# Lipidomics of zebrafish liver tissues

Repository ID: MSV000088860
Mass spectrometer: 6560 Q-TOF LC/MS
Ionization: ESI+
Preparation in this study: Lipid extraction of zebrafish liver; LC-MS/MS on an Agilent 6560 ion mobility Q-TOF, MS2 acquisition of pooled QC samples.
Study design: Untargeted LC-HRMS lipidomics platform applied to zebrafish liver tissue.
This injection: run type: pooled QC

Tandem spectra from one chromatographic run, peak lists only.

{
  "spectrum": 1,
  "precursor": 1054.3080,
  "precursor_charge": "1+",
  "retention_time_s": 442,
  "mz_values": [73.0466,207.0279,221.0838,281.0500,282.0511,295.1018,341.0152,355.0691,356.0708,369.1212,415.0385,429.0880,503.1067,504.1039,1054.2966],
  "intensity_values": [7,5,46,48,6,13,7,100,11,8,7,37,27,6,16]
}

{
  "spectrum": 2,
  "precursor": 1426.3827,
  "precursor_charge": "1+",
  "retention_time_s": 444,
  "mz_values": [73.0470,207.0331,223.0627,265.0179,266.9990,281.0498,282.0516,295.1009,341.0165,355.0706,371.1010,400.9800,415.0367,429.0873,445.1196,503.1086,504.1063,519.1361],
  "intensity_values": [10,7,10,5,10,26,6,7,12,86,100,6,13,45,61,9,10,14]
}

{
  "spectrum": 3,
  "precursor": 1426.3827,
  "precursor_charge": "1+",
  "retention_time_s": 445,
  "mz_values": [147.0649,281.0499,282.0485,341.0147,355.0694,371.1024,372.0967,415.0278,429.0873,445.1200,446.1214,504.1058,505.1048,519.1390,577.1245,593.1587,594.1515,889.2279],
  "intensity_values": [11,58,5,33,58,100,11,13,24,70,6,26,14,37,8,13,6,11]
}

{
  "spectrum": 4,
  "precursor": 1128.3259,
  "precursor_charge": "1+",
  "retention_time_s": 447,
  "mz_values": [73.0481,207.0331,221.0841,222.0825,281.0507,282.0523,295.1030,341.0169,355.0698,356.0679,369.1190,429.0877,430.0874,503.1064,577.1249,1128.3121],
  "intensity_values": [6,7,39,4,33,5,21,17,99,10,8,100,6,22,5,42]
}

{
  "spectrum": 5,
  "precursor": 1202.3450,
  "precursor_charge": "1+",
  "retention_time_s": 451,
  "mz_values": [147.0666,207.0318,221.0844,281.0526,282.0517,295.1017,341.0191,355.0699,356.0690,369.1211,415.0338,429.0882,430.0887,503.1064,504.1070,577.1260,1185.3137],
  "intensity_values": [8,7,54,50,8,21,9,61,9,11,5,100,10,30,7,7,5]
}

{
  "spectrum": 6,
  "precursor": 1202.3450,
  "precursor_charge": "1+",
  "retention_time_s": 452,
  "mz_values": [147.0629,207.0310,221.0840,281.0511,295.1015,341.0171,355.0705,356.0742,371.1043,401.9724,429.0891,430.0867,476.0068,503.1062,504.1071,577.1262,821.6321,1185.3043],
  "intensity_values": [4,12,62,42,10,11,82,11,6,5,100,6,5,81,10,9,8,14]
}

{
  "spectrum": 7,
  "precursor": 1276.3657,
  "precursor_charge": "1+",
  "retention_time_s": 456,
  "mz_values": [73.0457,147.0656,207.0336,221.0840,222.0825,266.9981,281.0512,282.0514,295.1031,341.0171,355.0700,356.0706,369.1211,415.0366,429.0888,430.0895,503.1063,504.1071],
  "intensity_values": [5,17,9,65,7,5,58,5,23,7,100,6,31,13,98,8,45,4]
}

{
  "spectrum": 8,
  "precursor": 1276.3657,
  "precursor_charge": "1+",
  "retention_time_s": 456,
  "mz_values": [73.0470,207.0350,221.0825,222.0912,266.9965,281.0502,282.0540,295.1011,326.9561,341.0153,355.0699,356.0690,369.1209,375.1742,429.0902,503.1085,577.1204,1021.2306],
  "intensity_values": [16,5,71,5,6,50,9,16,5,7,100,15,13,6,81,56,11,8]
}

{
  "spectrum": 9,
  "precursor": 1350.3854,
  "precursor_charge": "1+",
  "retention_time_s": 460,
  "mz_values": [147.0653,207.0329,221.0836,281.0506,295.1026,341.0176,355.0697,356.0682,369.1236,415.0342,429.0888,430.0883,503.1060,504.1080,577.1291],
  "intensity_values": [15,5,64,37,30,9,89,7,15,10,100,11,22,4,11]
}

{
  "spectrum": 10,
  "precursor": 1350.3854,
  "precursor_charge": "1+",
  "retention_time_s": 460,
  "mz_values": [73.0491,147.0645,191.0023,207.0276,221.0857,281.0490,295.1032,355.0702,356.0693,369.1178,415.0340,429.0883,430.0900,503.1054,577.1246,652.1472,781.8998,799.1785],
  "intensity_values": [10,12,7,5,51,31,42,89,8,16,9,100,10,29,11,5,8,4]
}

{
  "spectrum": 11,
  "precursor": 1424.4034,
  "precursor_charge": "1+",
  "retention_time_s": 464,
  "mz_values": [147.0650,207.0297,221.0836,222.0842,265.0161,281.0502,295.1006,341.0145,355.0691,356.0704,369.1209,415.0382,429.0878,430.0873,474.9979,503.1084,504.1043,577.1337],
  "intensity_values": [21,16,77,8,4,68,15,12,100,19,16,9,97,6,7,43,11,9]
}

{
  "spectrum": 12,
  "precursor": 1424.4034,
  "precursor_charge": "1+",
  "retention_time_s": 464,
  "mz_values": [147.0636,207.0300,221.0832,281.0506,295.1025,341.0192,355.0696,356.0656,369.1197,370.1250,415.0308,429.0882,430.0897,503.1069,799.1785],
  "intensity_values": [18,5,44,53,12,11,100,6,21,6,5,75,6,36,5]
}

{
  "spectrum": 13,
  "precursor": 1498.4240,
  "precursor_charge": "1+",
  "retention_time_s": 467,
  "mz_values": [73.0463,147.0658,207.0320,221.0833,266.9977,281.0189,281.0521,282.0524,295.1015,341.0152,355.0695,356.0700,369.1181,400.9839,429.0873,430.0916,443.1491,503.1057,504.1058,577.1254,647.4933],
  "intensity_values": [9,12,6,66,10,6,53,7,35,12,74,5,13,8,100,13,7,48,7,9,7]
}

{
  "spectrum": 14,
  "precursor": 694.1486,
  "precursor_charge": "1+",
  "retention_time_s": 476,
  "mz_values": [413.0263,600.0995,694.1417],
  "intensity_values": [6,7,100]
}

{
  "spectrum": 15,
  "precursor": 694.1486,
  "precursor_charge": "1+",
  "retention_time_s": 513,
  "mz_values": [76.0583,89.0610,99.0776,177.1283,259.1494,295.1890,600.1045,694.1395],
  "intensity_values": [8,6,11,8,4,4,5,100]
}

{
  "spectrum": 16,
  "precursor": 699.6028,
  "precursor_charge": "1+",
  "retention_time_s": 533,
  "mz_values": [69.0711,81.0701,95.0838,105.0006,123.0080,269.2859,309.1893,429.0882,429.2990,683.6011,699.5954],
  "intensity_values": [6,14,10,67,3,6,17,4,16,14,100]
}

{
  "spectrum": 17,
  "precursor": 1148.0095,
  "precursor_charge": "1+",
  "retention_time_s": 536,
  "mz_values": [165.0902,166.0924,179.1002,191.1026,369.3474,429.3697,717.6148,851.3907,1147.9962],
  "intensity_values": [48,6,5,7,8,7,8,4,100]
}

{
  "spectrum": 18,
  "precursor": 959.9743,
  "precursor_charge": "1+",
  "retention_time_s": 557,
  "mz_values": [298.3452,513.8369,959.9664],
  "intensity_values": [24,10,100]
}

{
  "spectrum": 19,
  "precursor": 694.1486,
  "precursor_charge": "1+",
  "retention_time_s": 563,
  "mz_values": [506.0586,607.3892,694.1394],
  "intensity_values": [11,4,100]
}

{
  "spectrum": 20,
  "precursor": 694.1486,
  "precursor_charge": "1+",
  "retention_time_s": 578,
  "mz_values": [307.2645,439.6796,506.0638,600.1037,694.1422],
  "intensity_values": [3,18,4,12,100]
}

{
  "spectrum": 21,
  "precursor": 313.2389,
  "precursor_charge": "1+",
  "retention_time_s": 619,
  "mz_values": [272.2711],
  "intensity_values": [100]
}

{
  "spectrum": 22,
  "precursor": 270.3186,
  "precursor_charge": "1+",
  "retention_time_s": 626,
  "mz_values": [85.1028,152.1087,270.3152],
  "intensity_values": [11,3,100]
}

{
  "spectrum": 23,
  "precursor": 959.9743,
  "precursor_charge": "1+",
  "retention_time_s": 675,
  "mz_values": [298.3460,575.3286,853.6432,959.9719],
  "intensity_values": [44,4,12,100]
}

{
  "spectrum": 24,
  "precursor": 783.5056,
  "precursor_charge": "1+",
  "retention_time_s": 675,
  "mz_values": [100.1098,121.0505,184.0709,440.2052,509.4492,607.3882,663.4528],
  "intensity_values": [5,100,37,7,9,8,33]
}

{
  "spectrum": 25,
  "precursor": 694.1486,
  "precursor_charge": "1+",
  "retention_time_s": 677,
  "mz_values": [84.0807,225.1826,471.2437,694.1409],
  "intensity_values": [11,6,3,100]
}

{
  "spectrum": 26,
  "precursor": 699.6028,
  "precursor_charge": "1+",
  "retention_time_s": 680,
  "mz_values": [83.0826,104.9987,107.0157,111.1181,123.0095,125.1307,163.1491,185.0790,357.2816,375.2896,416.1862,429.3044,447.3158,537.4849,699.5954],
  "intensity_values": [8,29,17,14,4,7,5,4,11,12,6,17,21,14,100]
}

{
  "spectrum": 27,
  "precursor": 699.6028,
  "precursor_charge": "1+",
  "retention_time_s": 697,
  "mz_values": [69.0715,89.0047,97.1013,105.0010,107.0124,107.0834,357.2812,375.2917,412.3414,429.2981,682.5932,683.5930,699.5956],
  "intensity_values": [16,3,22,9,9,6,12,26,4,8,6,6,100]
}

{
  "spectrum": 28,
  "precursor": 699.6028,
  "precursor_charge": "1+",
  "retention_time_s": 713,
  "mz_values": [61.0113,69.0704,73.0271,85.1033,97.1022,105.0008,143.0117,269.2939,287.1465,325.3055,375.2917,413.3004,429.3010,699.5960],
  "intensity_values": [13,3,8,10,7,32,17,2,5,17,7,23,24,100]
}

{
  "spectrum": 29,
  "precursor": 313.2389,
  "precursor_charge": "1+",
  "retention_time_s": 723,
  "mz_values": [85.1022,121.0999],
  "intensity_values": [42,100]
}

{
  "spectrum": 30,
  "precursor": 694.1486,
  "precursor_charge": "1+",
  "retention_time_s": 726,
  "mz_values": [81.0686,211.0946,600.0994,601.1025,694.1429],
  "intensity_values": [8,12,12,4,100]
}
